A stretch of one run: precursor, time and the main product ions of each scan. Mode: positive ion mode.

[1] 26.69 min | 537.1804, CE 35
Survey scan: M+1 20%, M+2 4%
{252.2857, 247}
{266.2578, 285}
{321.3421, 250}
{332.3229, 341}
{361.3147, 266}
{364.1100, 340}
{375.0399, 228}
{407.1393, 304}
{413.9651, 360}
{422.4219, 173}
{435.1014, 229}
{439.1929, 172}
{475.3712, 266}
{519.4493, 999}

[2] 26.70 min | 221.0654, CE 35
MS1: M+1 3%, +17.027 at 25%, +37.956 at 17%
{116.9516, 59}
{193.0379, 50}
{202.9532, 999}

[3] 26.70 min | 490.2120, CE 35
{343.0769, 999}
{361.1077, 210}
{415.2306, 106}

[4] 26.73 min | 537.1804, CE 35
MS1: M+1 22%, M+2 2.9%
{181.0630, 621}
{314.3005, 448}
{321.1970, 382}
{339.0419, 553}
{361.1531, 791}
{375.2953, 414}
{403.2873, 555}
{408.1445, 554}
{435.9612, 448}
{456.7658, 688}
{491.2429, 518}
{493.4908, 453}
{518.9423, 999}
{522.1824, 381}

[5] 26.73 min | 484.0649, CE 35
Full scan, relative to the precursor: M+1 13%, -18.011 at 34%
{239.8076, 56}
{252.2966, 80}
{280.1776, 99}
{321.3602, 50}
{322.2612, 99}
{346.2489, 111}
{353.1750, 69}
{354.1278, 489}
{355.0731, 240}
{385.9464, 111}
{402.2700, 56}
{448.4593, 44}
{465.5041, 750}
{466.2480, 999}

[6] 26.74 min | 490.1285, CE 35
{343.0931, 999}
{361.1888, 172}
{415.2851, 86}
{472.3058, 31}

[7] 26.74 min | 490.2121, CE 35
{343.0998, 999}
{361.1198, 167}
{415.2411, 103}
{472.3807, 52}

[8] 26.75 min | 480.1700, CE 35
{168.9850, 849}
{211.0954, 321}
{235.0620, 343}
{247.1784, 474}
{265.0069, 999}
{282.9377, 476}
{300.8474, 637}
{317.8381, 952}
{330.9467, 958}
{347.8040, 199}
{348.4317, 199}
{434.4392, 222}
{461.4167, 287}
{462.2883, 839}

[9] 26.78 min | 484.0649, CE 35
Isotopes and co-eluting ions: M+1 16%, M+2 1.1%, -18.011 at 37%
{206.1923, 93}
{213.9248, 78}
{319.0695, 131}
{354.0424, 299}
{355.3573, 120}
{364.1059, 158}
{378.3201, 153}
{421.4588, 60}
{439.2907, 104}
{465.4086, 460}
{466.1458, 999}
{469.9841, 120}
{471.4976, 206}
{474.3130, 152}

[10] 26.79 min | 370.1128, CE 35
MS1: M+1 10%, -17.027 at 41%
{162.0578, 40}
{162.9558, 38}
{189.9873, 79}
{207.9758, 999}
{294.7885, 75}
{310.0353, 34}
{324.2712, 49}
{351.2369, 47}
{352.3860, 105}
{353.1732, 63}

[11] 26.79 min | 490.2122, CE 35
{343.1049, 999}
{361.0594, 158}
{415.2130, 104}
{472.3499, 42}

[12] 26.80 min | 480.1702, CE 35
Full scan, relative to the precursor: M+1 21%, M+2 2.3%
{146.9790, 180}
{168.9289, 420}
{174.9887, 167}
{211.0537, 227}
{235.2492, 300}
{247.1243, 167}
{258.9598, 207}
{264.9861, 999}
{301.0206, 465}
{370.7741, 174}
{418.1975, 180}
{436.1904, 239}
{462.2296, 645}
{470.7267, 154}

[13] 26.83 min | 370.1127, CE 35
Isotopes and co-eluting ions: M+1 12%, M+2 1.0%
{162.0462, 37}
{190.0336, 46}
{207.9817, 999}
{294.9157, 73}
{352.2865, 81}
{353.1335, 42}

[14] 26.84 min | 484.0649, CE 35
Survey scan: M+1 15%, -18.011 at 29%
{190.1243, 562}
{354.2194, 206}
{355.4310, 166}
{365.8282, 215}
{419.6513, 111}
{422.3708, 127}
{438.0605, 111}
{448.4778, 112}
{456.5468, 119}
{465.1629, 372}
{466.2801, 999}
{467.5235, 158}
{474.6559, 135}
{475.7824, 316}

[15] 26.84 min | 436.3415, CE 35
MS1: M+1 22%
{256.1780, 34}
{274.1125, 43}
{391.0635, 999}
{418.1153, 60}

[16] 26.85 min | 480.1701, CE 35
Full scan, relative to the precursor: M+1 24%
{168.9447, 630}
{193.0647, 261}
{235.2240, 585}
{247.1087, 291}
{265.0530, 846}
{282.7914, 300}
{295.0176, 197}
{301.0175, 999}
{318.3265, 363}
{330.8170, 306}
{350.9163, 292}
{417.3922, 153}
{450.1153, 140}
{461.9505, 558}

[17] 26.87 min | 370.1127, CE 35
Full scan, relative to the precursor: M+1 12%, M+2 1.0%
{190.0577, 49}
{208.0622, 999}
{352.1324, 56}

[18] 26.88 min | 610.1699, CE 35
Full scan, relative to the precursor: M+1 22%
{319.1380, 246}
{448.1577, 999}
{481.1468, 71}
{592.2136, 32}

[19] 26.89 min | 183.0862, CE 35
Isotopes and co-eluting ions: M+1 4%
{68.9346, 34}
{110.8629, 30}
{129.0002, 105}
{141.8555, 300}
{146.9315, 639}
{164.9682, 999}

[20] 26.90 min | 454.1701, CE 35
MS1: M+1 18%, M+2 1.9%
{160.0823, 53}
{322.2670, 999}

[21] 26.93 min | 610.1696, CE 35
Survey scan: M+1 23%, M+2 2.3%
{319.0583, 198}
{320.0751, 171}
{448.1437, 504}
{449.1534, 999}
{481.0545, 35}
{482.2676, 72}

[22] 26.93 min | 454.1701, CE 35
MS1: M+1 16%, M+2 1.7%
{159.9889, 34}
{322.1674, 999}

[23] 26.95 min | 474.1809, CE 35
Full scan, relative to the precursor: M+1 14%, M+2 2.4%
{230.9646, 92}
{248.9642, 100}
{253.2279, 35}
{298.1639, 33}
{342.1937, 73}
{392.9478, 298}
{403.0995, 42}
{410.8496, 999}
{456.4011, 82}

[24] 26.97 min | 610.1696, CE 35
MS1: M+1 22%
{319.0700, 256}
{448.1297, 999}
{481.0489, 84}

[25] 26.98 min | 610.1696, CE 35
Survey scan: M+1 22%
{319.0950, 189}
{320.1419, 183}
{448.1462, 501}
{449.1454, 999}
{481.1772, 45}
{482.1527, 78}
{593.2382, 48}

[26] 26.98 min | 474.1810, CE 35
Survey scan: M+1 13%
{230.9135, 97}
{248.9236, 78}
{356.9645, 72}
{374.3677, 40}
{375.0332, 72}
{392.9702, 321}
{410.8699, 999}
{456.2845, 49}

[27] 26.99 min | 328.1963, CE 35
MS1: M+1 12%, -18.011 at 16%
{120.9039, 999}
{166.1689, 68}
{229.1622, 62}
{234.0961, 39}
{271.2282, 44}
{283.0016, 119}
{286.9158, 184}
{309.1956, 65}
{310.1099, 215}
{316.1087, 31}
{319.7319, 45}

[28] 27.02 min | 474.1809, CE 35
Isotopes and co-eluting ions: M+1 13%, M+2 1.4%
{230.9960, 77}
{248.8946, 54}
{374.8019, 178}
{392.9111, 440}
{410.8485, 999}
{456.0252, 49}

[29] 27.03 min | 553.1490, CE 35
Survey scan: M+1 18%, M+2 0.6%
{172.8921, 53}
{261.9897, 93}
{391.2570, 999}
{535.0650, 33}

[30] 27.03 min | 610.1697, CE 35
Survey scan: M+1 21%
{319.0631, 195}
{320.1024, 154}
{448.1290, 491}
{449.2319, 999}
{478.7525, 74}
{481.3800, 35}
{482.2291, 47}
{536.1621, 32}
{544.8591, 31}

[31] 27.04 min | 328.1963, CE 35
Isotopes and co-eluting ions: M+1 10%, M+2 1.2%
{103.0999, 112}
{120.9529, 999}
{217.0870, 47}
{231.2805, 47}
{252.0512, 42}
{282.0177, 47}
{283.1517, 37}
{286.9375, 91}
{309.0418, 32}
{310.1133, 156}

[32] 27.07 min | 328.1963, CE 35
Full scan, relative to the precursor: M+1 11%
{103.0376, 38}
{120.9464, 999}
{231.1841, 42}
{252.0229, 37}
{271.2531, 33}
{275.1066, 31}
{282.1216, 32}
{283.1181, 64}
{287.0497, 58}
{310.2378, 145}
{318.8536, 39}

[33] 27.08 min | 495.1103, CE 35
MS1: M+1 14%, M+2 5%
{319.2145, 72}
{441.1650, 35}
{451.1872, 999}
{476.0329, 54}
{477.2863, 42}

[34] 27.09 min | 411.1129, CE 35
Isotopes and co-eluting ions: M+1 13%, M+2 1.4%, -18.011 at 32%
{213.0704, 214}
{230.8405, 86}
{249.1257, 266}
{282.3329, 40}
{298.1809, 131}
{305.2962, 54}
{307.2623, 51}
{310.2281, 72}
{324.1525, 75}
{359.1089, 43}
{366.0948, 56}
{367.0694, 62}
{374.8633, 112}
{393.2065, 999}

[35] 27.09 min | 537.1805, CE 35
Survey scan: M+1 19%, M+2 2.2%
{178.0670, 141}
{267.0739, 128}
{346.2546, 180}
{356.2399, 233}
{375.2814, 294}
{393.3570, 207}
{405.8712, 167}
{414.8129, 141}
{447.1489, 141}
{472.8772, 179}
{491.4036, 128}
{518.5479, 345}
{519.3319, 256}
{527.8527, 999}

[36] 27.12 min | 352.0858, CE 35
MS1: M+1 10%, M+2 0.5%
{172.0142, 128}
{189.9287, 999}

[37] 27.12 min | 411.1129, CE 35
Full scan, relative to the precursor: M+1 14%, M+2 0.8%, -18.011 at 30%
{213.1865, 195}
{231.1576, 33}
{249.1474, 86}
{252.9402, 38}
{263.9286, 38}
{345.1066, 69}
{351.3418, 38}
{357.0255, 37}
{366.1135, 37}
{392.1263, 70}
{392.9739, 999}
{393.6946, 54}
{398.1936, 38}
{402.3894, 109}

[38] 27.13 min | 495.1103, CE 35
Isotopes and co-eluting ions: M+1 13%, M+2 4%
{319.2104, 75}
{409.2805, 63}
{451.2435, 999}
{477.2188, 42}

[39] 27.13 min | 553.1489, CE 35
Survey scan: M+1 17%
{172.9281, 44}
{262.0883, 88}
{391.1769, 999}
{534.9454, 38}

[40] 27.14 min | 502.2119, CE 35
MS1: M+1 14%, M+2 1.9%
{213.1892, 133}
{231.0596, 633}
{253.1297, 127}
{264.7881, 89}
{283.2517, 83}
{345.2703, 108}
{357.1763, 190}
{370.2241, 83}
{375.2998, 419}
{393.0635, 999}
{410.7602, 367}
{437.6978, 266}
{485.1748, 102}
{488.0523, 102}

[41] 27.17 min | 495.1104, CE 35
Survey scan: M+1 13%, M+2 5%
{319.2367, 60}
{451.2563, 999}

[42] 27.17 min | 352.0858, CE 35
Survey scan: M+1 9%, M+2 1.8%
{171.9878, 121}
{189.9564, 999}

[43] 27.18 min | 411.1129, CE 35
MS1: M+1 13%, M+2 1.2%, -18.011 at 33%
{126.8860, 37}
{213.0722, 77}
{230.9897, 125}
{249.1182, 62}
{265.0934, 30}
{310.3867, 35}
{351.1084, 56}
{374.8434, 80}
{393.0207, 999}

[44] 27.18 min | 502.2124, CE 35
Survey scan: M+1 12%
{213.2496, 92}
{231.0293, 763}
{249.0400, 196}
{300.2979, 64}
{308.3201, 73}
{357.3479, 60}
{375.2012, 140}
{392.8956, 999}
{410.7216, 136}
{443.4242, 114}
{456.2143, 64}
{465.9624, 64}
{483.2854, 84}
{493.6944, 124}

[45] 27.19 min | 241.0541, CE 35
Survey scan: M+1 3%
{100.9755, 52}
{134.9902, 55}
{223.0005, 999}

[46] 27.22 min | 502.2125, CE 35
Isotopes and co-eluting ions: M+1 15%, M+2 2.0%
{204.8357, 128}
{231.0865, 474}
{270.8545, 91}
{321.2858, 71}
{357.3501, 82}
{375.1379, 273}
{392.8831, 999}
{410.9636, 345}
{413.2803, 66}
{436.7059, 191}
{437.7902, 62}
{457.4611, 66}
{458.4388, 87}
{484.1341, 95}

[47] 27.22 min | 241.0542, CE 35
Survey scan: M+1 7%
{100.9591, 51}
{134.8659, 48}
{222.9911, 999}

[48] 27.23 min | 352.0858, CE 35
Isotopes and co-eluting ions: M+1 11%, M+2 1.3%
{172.0142, 117}
{189.9320, 999}

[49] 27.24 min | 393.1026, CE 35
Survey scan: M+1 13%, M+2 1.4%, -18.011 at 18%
{126.8965, 110}
{149.0027, 425}
{150.1181, 153}
{213.1716, 75}
{230.2845, 360}
{231.1415, 999}
{260.7264, 75}
{279.0888, 96}
{329.0272, 68}
{332.9499, 78}
{346.7390, 218}
{347.3732, 279}
{350.2595, 174}
{375.2168, 720}

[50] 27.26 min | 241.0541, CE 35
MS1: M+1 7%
{100.9661, 53}
{134.9550, 51}
{222.9850, 999}

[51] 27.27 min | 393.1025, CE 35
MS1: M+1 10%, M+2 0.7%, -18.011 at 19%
{149.1441, 265}
{215.1826, 70}
{230.0188, 378}
{231.0341, 999}
{245.1731, 99}
{259.8834, 83}
{261.2476, 108}
{304.2681, 74}
{307.3654, 97}
{327.3691, 69}
{328.3330, 89}
{347.0648, 346}
{375.2662, 798}
{383.9607, 78}

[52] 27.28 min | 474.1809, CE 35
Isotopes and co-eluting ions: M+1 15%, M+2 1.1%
{230.7675, 58}
{232.1334, 31}
{248.9717, 49}
{249.8370, 34}
{374.9463, 58}
{375.8967, 158}
{393.0119, 266}
{393.9106, 509}
{410.8318, 755}
{411.9008, 999}
{457.1982, 38}

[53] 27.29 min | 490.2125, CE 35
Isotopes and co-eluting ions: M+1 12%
{181.1549, 38}
{183.0949, 30}
{250.1303, 32}
{264.9149, 143}
{328.3523, 72}
{341.0380, 30}
{343.1037, 999}
{357.1990, 32}
{361.0547, 119}
{379.9976, 47}
{415.3644, 79}
{454.2275, 34}
{472.1421, 59}

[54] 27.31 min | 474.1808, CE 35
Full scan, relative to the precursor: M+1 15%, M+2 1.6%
{230.9604, 66}
{231.9931, 32}
{249.0238, 54}
{299.1083, 30}
{374.8241, 110}
{375.9068, 75}
{392.9108, 247}
{393.9154, 375}
{410.8093, 673}
{411.9124, 999}
{456.2952, 36}

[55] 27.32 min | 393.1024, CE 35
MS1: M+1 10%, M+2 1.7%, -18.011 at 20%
{148.8280, 299}
{230.1307, 450}
{231.0411, 999}
{234.9897, 40}
{249.1758, 72}
{261.8953, 51}
{307.0299, 80}
{328.7098, 145}
{347.0259, 213}
{349.0989, 78}
{375.0050, 564}
{375.7776, 64}
{383.4127, 59}
{384.3552, 51}

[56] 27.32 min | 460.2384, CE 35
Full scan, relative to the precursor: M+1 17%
{149.0222, 182}
{165.9354, 999}
{249.8119, 90}
{253.0869, 129}
{258.8705, 122}
{282.9741, 84}
{284.3023, 103}
{336.6641, 181}
{354.4206, 103}
{355.9540, 90}
{363.2583, 111}
{414.1491, 253}
{416.3609, 135}
{420.0278, 137}

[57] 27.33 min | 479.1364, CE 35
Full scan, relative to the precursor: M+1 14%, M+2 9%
{393.2605, 69}
{435.2934, 999}

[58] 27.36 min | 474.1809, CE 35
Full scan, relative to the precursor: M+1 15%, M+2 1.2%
{230.9019, 75}
{248.9390, 71}
{374.9058, 124}
{392.9476, 453}
{410.1045, 53}
{410.8990, 999}
{456.3167, 38}

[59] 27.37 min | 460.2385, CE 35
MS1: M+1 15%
{132.8336, 76}
{166.1311, 999}
{252.9899, 301}
{261.0934, 244}
{295.1945, 143}
{304.9472, 92}
{328.0418, 166}
{331.1101, 123}
{343.3112, 76}
{356.0861, 107}
{397.2647, 71}
{398.0309, 225}
{416.1986, 219}
{442.0537, 414}

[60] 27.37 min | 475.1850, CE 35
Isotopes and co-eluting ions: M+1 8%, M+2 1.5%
{230.9389, 45}
{248.9590, 46}
{356.7859, 48}
{375.9879, 204}
{393.2347, 268}
{394.0360, 358}
{410.2141, 54}
{410.9626, 633}
{411.9541, 999}
{457.1905, 77}
{457.8199, 44}
{465.9009, 32}

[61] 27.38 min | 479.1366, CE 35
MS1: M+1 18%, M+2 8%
{393.2336, 80}
{435.2032, 999}

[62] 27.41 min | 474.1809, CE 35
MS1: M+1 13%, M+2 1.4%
{231.0893, 50}
{248.9363, 61}
{374.9348, 120}
{392.9903, 436}
{410.1837, 132}
{410.9586, 999}

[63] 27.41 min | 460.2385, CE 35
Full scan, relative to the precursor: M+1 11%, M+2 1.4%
{166.0455, 999}
{167.9669, 87}
{225.1637, 87}
{246.8899, 125}
{252.8140, 120}
{282.7385, 159}
{312.2194, 556}
{313.6636, 121}
{386.0982, 127}
{435.8116, 257}
{441.5290, 107}
{442.2910, 127}
{445.5087, 277}
{450.4509, 93}

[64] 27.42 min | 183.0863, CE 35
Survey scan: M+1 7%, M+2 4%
{98.9316, 31}
{110.9707, 31}
{128.9647, 111}
{146.9219, 595}
{164.9468, 999}

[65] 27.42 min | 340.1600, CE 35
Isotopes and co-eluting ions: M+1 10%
{162.0658, 123}
{200.1145, 317}
{225.9525, 147}
{248.0983, 138}
{265.2361, 186}
{277.3049, 201}
{278.0383, 107}
{284.0587, 183}
{293.3022, 108}
{295.2953, 155}
{304.2801, 201}
{305.1024, 154}
{322.2441, 966}
{323.2601, 999}

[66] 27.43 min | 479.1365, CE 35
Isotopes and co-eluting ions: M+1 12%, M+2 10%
{393.2886, 79}
{435.2979, 999}

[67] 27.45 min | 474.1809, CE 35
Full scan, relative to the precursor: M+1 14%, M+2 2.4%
{230.8409, 54}
{248.9041, 66}
{374.2680, 32}
{374.9956, 169}
{392.9533, 442}
{410.2238, 108}
{410.9673, 999}
{456.3913, 43}

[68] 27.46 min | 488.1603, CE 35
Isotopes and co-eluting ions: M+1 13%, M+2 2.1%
{230.9431, 312}
{248.9987, 166}
{261.1600, 62}
{276.9569, 554}
{302.8827, 79}
{320.8552, 65}
{341.1794, 190}
{359.1637, 78}
{388.9535, 268}
{406.2170, 62}
{406.9879, 614}
{424.3885, 118}
{425.0128, 999}
{442.0960, 45}

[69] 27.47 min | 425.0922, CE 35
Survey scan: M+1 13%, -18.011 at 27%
{213.1281, 999}
{261.0248, 92}
{262.0648, 72}
{307.1071, 68}
{310.2833, 137}
{378.7391, 188}
{407.0046, 302}
{415.6706, 34}

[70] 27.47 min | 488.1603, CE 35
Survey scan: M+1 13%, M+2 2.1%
{343.1147, 999}
{361.0945, 227}
{415.2578, 116}
{472.2730, 43}

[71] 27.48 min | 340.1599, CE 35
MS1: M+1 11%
{209.1437, 98}
{255.7591, 110}
{258.8526, 127}
{264.7735, 115}
{268.3284, 132}
{275.8156, 130}
{278.1494, 110}
{296.1406, 222}
{312.2513, 87}
{317.3228, 198}
{322.2596, 999}
{323.2447, 527}
{327.8760, 98}
{330.7479, 323}

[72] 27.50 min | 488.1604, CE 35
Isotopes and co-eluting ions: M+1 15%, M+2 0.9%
{230.9090, 349}
{248.7630, 203}
{259.1307, 31}
{276.9902, 420}
{302.8769, 66}
{312.2169, 35}
{321.0568, 45}
{341.2035, 111}
{388.9728, 280}
{406.8538, 748}
{424.2845, 122}
{425.0025, 999}
{442.2210, 33}

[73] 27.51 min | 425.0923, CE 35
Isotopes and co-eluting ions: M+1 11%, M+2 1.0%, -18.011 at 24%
{213.0824, 999}
{261.0742, 146}
{262.1111, 170}
{277.1677, 76}
{295.3577, 46}
{307.0682, 145}
{310.2495, 322}
{359.2406, 56}
{378.7390, 285}
{379.7062, 192}
{389.1394, 118}
{398.1996, 53}
{401.7350, 47}
{407.0583, 678}

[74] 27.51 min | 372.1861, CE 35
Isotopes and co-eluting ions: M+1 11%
{165.8930, 67}
{192.8228, 122}
{223.0055, 210}
{258.0170, 37}
{258.7167, 165}
{286.9918, 39}
{290.0815, 38}
{294.8883, 999}
{309.1581, 148}
{340.0579, 43}
{353.9441, 198}
{354.8407, 681}
{363.1992, 162}

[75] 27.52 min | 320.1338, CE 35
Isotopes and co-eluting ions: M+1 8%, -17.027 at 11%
{108.9794, 86}
{140.0299, 65}
{141.0342, 999}
{157.9991, 249}
{180.1452, 65}
{200.0566, 51}
{201.9233, 32}
{267.0455, 256}
{273.8916, 92}
{302.3622, 413}
{303.0966, 410}

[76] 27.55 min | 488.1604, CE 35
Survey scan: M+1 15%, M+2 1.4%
{230.9788, 299}
{249.0200, 143}
{259.0672, 42}
{260.9448, 32}
{276.9814, 479}
{303.0457, 63}
{320.8622, 64}
{341.2624, 55}
{389.0069, 359}
{406.2121, 77}
{407.0098, 665}
{424.1403, 50}
{424.8525, 999}
{470.0328, 34}

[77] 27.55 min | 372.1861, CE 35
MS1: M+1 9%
{163.1250, 37}
{192.8790, 36}
{222.9605, 395}
{258.3242, 58}
{258.9666, 225}
{276.8820, 40}
{280.2402, 44}
{295.1053, 999}
{340.0045, 55}
{352.4037, 39}
{354.0077, 182}
{354.8987, 801}

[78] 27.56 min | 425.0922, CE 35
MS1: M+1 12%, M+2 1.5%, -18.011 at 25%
{213.1243, 999}
{261.1406, 102}
{262.2113, 93}
{263.1066, 40}
{277.1737, 55}
{307.0245, 119}
{310.2036, 183}
{378.6781, 316}
{389.2367, 89}
{406.4820, 206}
{407.1341, 428}
{413.0694, 38}
{415.6506, 42}

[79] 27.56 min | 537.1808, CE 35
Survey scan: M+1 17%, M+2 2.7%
{180.8857, 759}
{226.2549, 583}
{286.0948, 587}
{307.1078, 408}
{321.0456, 999}
{356.9310, 445}
{360.8073, 443}
{375.1390, 548}
{385.8841, 477}
{403.4121, 619}
{408.4659, 512}
{419.4388, 550}
{462.0644, 408}
{471.4485, 759}

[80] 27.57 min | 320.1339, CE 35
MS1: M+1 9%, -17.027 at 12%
{108.9333, 98}
{140.9081, 999}
{158.0657, 125}
{180.0234, 85}
{260.9821, 37}
{267.0525, 270}
{302.2213, 387}
{303.0634, 483}

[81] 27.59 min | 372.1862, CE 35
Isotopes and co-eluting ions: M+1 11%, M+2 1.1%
{114.9825, 46}
{193.0711, 65}
{222.9918, 281}
{258.9782, 219}
{295.1039, 999}
{353.8561, 112}
{354.8247, 888}
{362.9416, 53}

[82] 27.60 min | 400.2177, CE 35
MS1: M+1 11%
{268.1137, 999}
{295.0392, 129}
{314.2051, 32}
{380.8036, 42}
{381.9939, 131}

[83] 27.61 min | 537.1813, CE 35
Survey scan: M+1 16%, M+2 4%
{242.0306, 232}
{311.0616, 231}
{320.9474, 658}
{360.7525, 885}
{370.2386, 297}
{375.3459, 340}
{390.0085, 232}
{394.6722, 275}
{408.2335, 232}
{489.2584, 340}
{493.3973, 756}
{518.1293, 318}
{519.3170, 757}
{527.8745, 999}

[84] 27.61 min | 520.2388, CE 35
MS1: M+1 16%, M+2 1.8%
{166.0598, 999}
{294.8711, 30}
{297.9893, 45}
{387.9244, 47}
{444.9037, 47}
{487.2766, 58}
{502.3145, 72}

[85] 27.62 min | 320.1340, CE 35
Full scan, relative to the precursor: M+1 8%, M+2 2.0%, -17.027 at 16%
{108.9439, 135}
{140.9840, 999}
{157.9677, 147}
{180.1146, 82}
{261.0650, 52}
{267.0909, 221}
{302.2055, 376}
{303.0584, 512}

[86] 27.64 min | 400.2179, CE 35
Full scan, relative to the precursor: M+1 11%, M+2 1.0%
{222.9636, 37}
{258.3175, 41}
{258.9680, 42}
{268.1911, 999}
{284.2505, 43}
{295.0983, 107}
{354.9427, 35}
{382.3995, 44}

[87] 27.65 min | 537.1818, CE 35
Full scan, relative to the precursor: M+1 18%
{281.0861, 244}
{320.6993, 487}
{361.0822, 868}
{404.2794, 309}
{419.1555, 999}
{426.1912, 310}
{492.0310, 445}
{493.2056, 353}
{497.0397, 354}
{510.3211, 309}
{518.5848, 937}
{519.3554, 993}
{525.8616, 951}
{528.0556, 571}

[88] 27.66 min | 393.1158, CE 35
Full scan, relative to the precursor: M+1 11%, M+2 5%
{149.0379, 999}
{149.9627, 346}
{167.9832, 108}
{203.1047, 114}
{231.1154, 247}
{259.9768, 119}
{261.1253, 741}
{274.9666, 973}
{325.8311, 145}
{328.6977, 129}
{347.3973, 162}
{374.4168, 469}
{375.2088, 815}
{384.2642, 101}

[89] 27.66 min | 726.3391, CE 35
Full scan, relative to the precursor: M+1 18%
{230.8776, 545}
{414.8263, 326}
{432.1519, 452}
{551.6934, 496}
{578.9648, 324}
{603.6900, 956}
{620.9009, 633}
{624.2128, 999}
{634.6063, 619}
{708.5614, 662}

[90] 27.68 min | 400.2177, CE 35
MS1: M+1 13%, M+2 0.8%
{223.0520, 41}
{258.7827, 82}
{268.1463, 999}
{295.0023, 329}
{308.1945, 30}
{381.4479, 37}
{382.4220, 118}

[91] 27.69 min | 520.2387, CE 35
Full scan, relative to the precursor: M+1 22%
{166.0338, 999}
{502.4244, 45}

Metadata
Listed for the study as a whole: Petroselinum crispum, blank sample
MS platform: LTQ-FT (Thermo Fisher Scientific)
Run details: organism: Petroselinum crispum; cultivar: Paramount; treatment: cultivation shelf grown, 34S labeled; tissue: root
Title: LC-MS analysis of parsley
